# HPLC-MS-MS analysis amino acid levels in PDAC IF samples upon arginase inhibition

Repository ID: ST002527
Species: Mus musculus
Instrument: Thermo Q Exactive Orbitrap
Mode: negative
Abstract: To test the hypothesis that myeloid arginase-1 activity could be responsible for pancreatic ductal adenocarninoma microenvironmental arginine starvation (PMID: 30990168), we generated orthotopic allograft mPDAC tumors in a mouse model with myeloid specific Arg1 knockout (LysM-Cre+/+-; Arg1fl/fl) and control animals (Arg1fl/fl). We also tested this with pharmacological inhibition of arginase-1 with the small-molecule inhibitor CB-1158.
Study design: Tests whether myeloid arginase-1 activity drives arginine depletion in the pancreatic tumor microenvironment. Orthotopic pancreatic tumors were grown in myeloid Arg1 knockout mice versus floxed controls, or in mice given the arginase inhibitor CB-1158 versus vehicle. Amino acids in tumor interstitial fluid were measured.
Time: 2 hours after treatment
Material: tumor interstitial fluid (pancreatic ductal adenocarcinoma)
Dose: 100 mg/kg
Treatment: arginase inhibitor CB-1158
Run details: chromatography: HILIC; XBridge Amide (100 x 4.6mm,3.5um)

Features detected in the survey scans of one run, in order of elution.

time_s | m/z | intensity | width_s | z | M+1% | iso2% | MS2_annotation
649 | 61.018 | 1.9e6 | 89 | - | - | - |
651 | 89.025 | 2.3e7 | 8 | 1 | 3 | - |
655 | 89.025 | 2.4e7 | 6 | 1 | 3 | - |
655 | 96.970 | 2.7e6 | 12 | - | - | - |
655 | 155.002 | 2.5e6 | 29 | - | - | - |
655 | 61.988 | 2.3e6 | 8 | - | - | - |
655 | 88.041 | 2.1e6 | 15 | 1 | 4 | - |
657 | 128.035 | 1.5e6 | 42 | - | - | - | C5H6NO3-
661 | 60.017 | 2.3e6 | 9 | - | - | - |
663 | 61.988 | 2.3e6 | 14 | - | - | - |
666 | 89.025 | 2.3e7 | 12 | 1 | 3 | - |
666 | 96.970 | 2.5e6 | 6 | - | - | - |
668 | 65.014 | 1.9e6 | 23 | - | - | - |
670 | 133.014 | 5.3e6 | 42 | 1 | 4 | - |
670 | 61.988 | 2.4e6 | 6 | - | - | - |
672 | 101.024 | 9.7e5 | 8 | - | - | - |
673 | 88.041 | 1.9e6 | 18 | - | - | - |
675 | 89.025 | 2.2e7 | 6 | - | - | - |
675 | 242.080 | 1.4e6 | 64 | - | - | - |
677 | 61.988 | 2.4e6 | 11 | - | - | - |
678 | 89.025 | 2.1e7 | 20 | - | - | - |
678 | 98.972 | 1.0e6 | 37 | - | - | - |
680 | 60.017 | 2.1e6 | 6 | - | - | - |
690 | 89.025 | 2.1e7 | 12 | - | - | - |
692 | 61.988 | 2.6e6 | 20 | - | - | - |
698 | 155.002 | 2.6e6 | 57 | - | - | - |
704 | 61.988 | 2.8e6 | 5 | - | - | - |
704 | 88.041 | 1.9e6 | 33 | - | - | - |
710 | 61.988 | 2.8e6 | 22 | - | - | - |
710 | 60.017 | 2.7e6 | 40 | - | - | - |
710 | 65.014 | 1.6e6 | 53 | - | - | - |
711 | 61.018 | 1.8e6 | 7 | - | - | - |
717 | 133.014 | 5.5e6 | 79 | - | - | - |
719 | 138.094 | 6.3e7 | 29 | 1 | 0 | - |
719 | 89.025 | 2.2e7 | 24 | - | - | - |
719 | 131.083 | 4.1e6 | 29 | 1 | 5 | - |
719 | 137.090 | 2.3e6 | 28 | - | - | - |
720 | 60.017 | 2.7e6 | 10 | - | - | - |
720 | 128.035 | 1.6e6 | 146 | - | - | - | C5H6NO3-
728 | 155.002 | 2.5e6 | 10 | - | - | - |
